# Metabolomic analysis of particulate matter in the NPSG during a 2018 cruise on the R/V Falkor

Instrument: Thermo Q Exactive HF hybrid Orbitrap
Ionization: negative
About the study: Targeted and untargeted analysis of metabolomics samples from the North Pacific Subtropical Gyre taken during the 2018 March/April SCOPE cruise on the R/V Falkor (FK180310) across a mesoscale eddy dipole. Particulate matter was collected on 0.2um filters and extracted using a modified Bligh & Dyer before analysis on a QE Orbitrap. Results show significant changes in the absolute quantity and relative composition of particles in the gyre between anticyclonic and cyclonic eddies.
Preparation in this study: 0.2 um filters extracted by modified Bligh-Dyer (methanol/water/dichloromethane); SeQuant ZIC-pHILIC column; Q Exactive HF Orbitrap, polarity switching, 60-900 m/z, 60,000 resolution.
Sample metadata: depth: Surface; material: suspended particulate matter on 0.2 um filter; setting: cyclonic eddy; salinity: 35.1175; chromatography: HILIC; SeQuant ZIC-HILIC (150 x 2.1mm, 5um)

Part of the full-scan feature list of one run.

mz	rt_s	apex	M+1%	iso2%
116.927	5	1.6e7	-	-
83.024	5	1.1e7	-	-
107.035	5	7.4e6	-	-
68.013	5	5.7e6	-	-
61.987	5	5.2e6	-	-
145.051	5	3.8e6	-	-
122.035	5	3.5e6	-	-
136.050	5	2.9e6	-	-
82.029	5	2.6e6	-	-
131.035	5	2.5e6	-	-
157.051	5	1.7e6	-	-
171.067	5	1.4e6	-	-
86.023	5	1.4e6	-	-
159.067	5	1.4e6	-	-
108.019	5	1.3e6	-	-
98.023	5	1.2e6	-	-
137.035	5	1.1e6	-	-
100.000	5	1.1e6	-	-
85.998	5	8.2e5	-	-
99.925	5	7.2e5	-	-
96.008	5	6.0e5	-	-
96.959	10	1.0e6	-	-
85.998	10	7.4e5	-	-
61.000	10	5.9e5	-	-
106.040	10	6.0e6	-	-
206.949	10	1.7e6	-	-
109.040	10	1.3e6	-	-
145.983	10	1.2e6	-	-
194.905	10	9.5e5	-	-
212.075	11	2.0e7	11	5
60.008	14	2.0e6	-	-
61.017	15	6.9e5	-	-
80.011	16	2.2e6	-	-
61.001	16	9.9e5	-	-
60.983	21	1.1e6	-	-
60.967	24	7.5e5	-	-
61.017	25	7.7e5	-	-
60.983	27	9.1e5	-	-
60.983	36	1.1e6	-	-
61.001	36	8.5e5	-	-
255.233	38	1.1e6	22	-
106.040	48	4.8e6	-	-
83.024	48	1.8e6	-	-
61.001	48	1.0e6	-	-
60.983	53	9.8e5	-	-
249.977	53	6.3e5	-	-
106.040	54	5.6e6	6	-
107.035	54	1.4e6	-	-
144.974	55	6.3e5	-	-
283.264	57	1.1e6	-	-
82.029	66	5.8e5	-	-
106.040	71	4.0e6	-	-
61.115	73	6.5e5	-	-
60.983	76	9.6e5	-	-
61.002	82	6.5e5	-	-
61.001	83	1.1e6	-	-
106.040	86	7.6e6	-	-
83.024	86	2.6e6	-	-
109.040	86	1.9e6	-	-
107.035	86	1.5e6	-	-
91.029	86	1.3e6	-	-
65.013	86	9.2e5	-	-
82.040	86	9.1e5	-	-
132.056	86	8.5e5	-	-
92.024	86	7.5e5	-	-
105.045	86	6.2e5	-	-
68.013	86	6.2e5	-	-
120.056	86	5.9e5	-	-
199.170	94	7.1e5	-	-
60.967	94	6.5e5	-	-
106.040	97	4.0e6	-	-
171.138	97	6.0e5	-	-
100.984	99	1.8e6	-	-
157.123	99	1.4e6	7	-
143.107	104	6.9e5	-	-
60.983	105	1.2e6	-	-
132.056	114	9.0e5	-	-
107.035	115	1.3e6	-	-
106.040	116	4.5e6	-	-
60.983	117	1.0e6	-	-
61.002	119	6.0e5	-	-
114.935	120	6.3e5	-	-
115.075	121	1.1e6	-	-
277.129	122	1.0e6	16	-
106.040	123	4.2e6	-	-
109.040	123	1.2e6	-	-
203.092	124	6.6e5	-	-
107.035	130	1.7e6	-	-
132.056	130	1.1e6	-	-
145.050	130	6.5e5	-	-
130.040	130	6.1e5	-	-
106.040	131	5.2e6	-	-
91.029	131	7.4e5	-	-
161.081	134	8.3e5	-	-
205.071	134	6.4e5	-	-
74.993	135	8.7e5	-	-
60.870	137	5.8e5	-	-
61.001	138	8.8e5	-	-
61.017	139	8.3e5	-	-
60.967	139	7.1e5	-	-
91.021	140	2.5e6	-	-
82.029	145	5.9e5	-	-
60.983	151	1.1e6	-	-
60.967	152	7.0e5	-	-
106.040	158	8.8e6	5	-
107.035	158	2.3e6	-	-
132.056	158	1.6e6	-	-
109.040	158	1.3e6	-	-
91.029	158	1.2e6	-	-
120.056	158	8.4e5	-	-
130.040	158	7.1e5	-	-
121.051	158	6.8e5	-	-
105.045	158	6.1e5	-	-
131.035	158	6.1e5	-	-
118.040	158	5.8e5	-	-
171.067	158	5.7e5	-	-
129.060	161	2.2e6	7	-
100.984	165	1.2e6	-	-
60.967	166	8.5e5	-	-
61.017	167	9.4e5	-	-
106.040	168	5.2e6	-	-
132.056	168	9.7e5	-	-
61.001	169	1.1e6	-	-
76.969	171	9.8e5	-	-
61.017	175	8.1e5	-	-
114.935	176	7.6e5	-	-
337.906	177	1.1e6	-	-
106.040	181	5.0e6	-	-
60.983	181	1.1e6	-	-
100.984	182	1.2e6	-	-
60.967	186	6.5e5	-	-
60.983	190	1.0e6	-	-
114.019	198	9.9e5	-	-
106.040	200	5.2e6	-	-
115.025	200	1.7e6	4	-
61.001	202	7.4e5	-	-
114.019	203	8.1e5	-	-
106.040	204	6.9e6	5	-
83.024	204	1.9e6	-	-
109.040	204	1.3e6	-	-
91.029	204	1.0e6	-	-
65.013	204	7.0e5	-	-
134.046	208	1.7e6	-	-
60.983	209	1.0e6	-	-
134.046	213	1.9e6	7	-
61.996	217	7.9e5	-	-
60.967	218	7.3e5	-	-
61.017	218	6.7e5	-	-
166.054	218	5.9e5	-	-
106.040	220	5.8e6	-	-
107.035	220	1.6e6	-	-
132.056	220	1.0e6	-	-
91.029	220	7.1e5	-	-
82.029	222	6.0e5	-	-
60.983	223	1.1e6	-	-
61.002	224	5.8e5	-	-
74.993	226	8.0e5	-	-
136.040	229	2.4e6	7	-
60.870	234	6.2e5	-	-
61.002	235	6.2e5	-	-
179.087	243	1.4e6	7	-
60.983	243	1.1e6	-	-
71.013	246	1.4e6	-	-
91.029	251	8.3e5	-	-
60.983	253	9.6e5	-	-
106.040	264	5.9e6	-	-
107.035	264	1.5e6	-	-
60.983	264	1.1e6	-	-
132.056	264	1.0e6	-	-
60.967	267	6.0e5	-	-
61.017	268	6.1e5	-	-
61.987	269	3.3e6	-	-
60.870	269	6.4e5	-	-
146.965	277	1.2e6	-	-
61.987	278	1.7e7	-	-
107.035	278	1.3e6	-	-
132.056	278	9.8e5	-	-
106.040	282	6.8e6	-	-
83.024	282	2.4e6	-	-
109.040	282	1.7e6	-	-
91.029	282	1.1e6	-	-
92.024	282	7.9e5	-	-
65.013	282	6.8e5	-	-
68.013	282	6.7e5	-	-
61.001	285	1.0e6	-	-
248.973	286	3.2e7	-	-
126.904	286	2.0e6	-	-
100.984	286	1.2e6	-	-
60.967	291	6.1e5	-	-
61.017	292	7.8e5	-	-
60.967	293	5.8e5	-	-
94.979	294	6.7e6	-	-
89.023	294	1.1e6	-	-
106.040	303	6.8e6	6	-
61.987	303	5.9e6	-	-
107.035	304	1.4e6	-	-
60.983	304	9.3e5	-	-
83.024	305	1.6e6	-	-
130.086	309	7.1e5	-	-
259.119	310	9.4e5	-	-
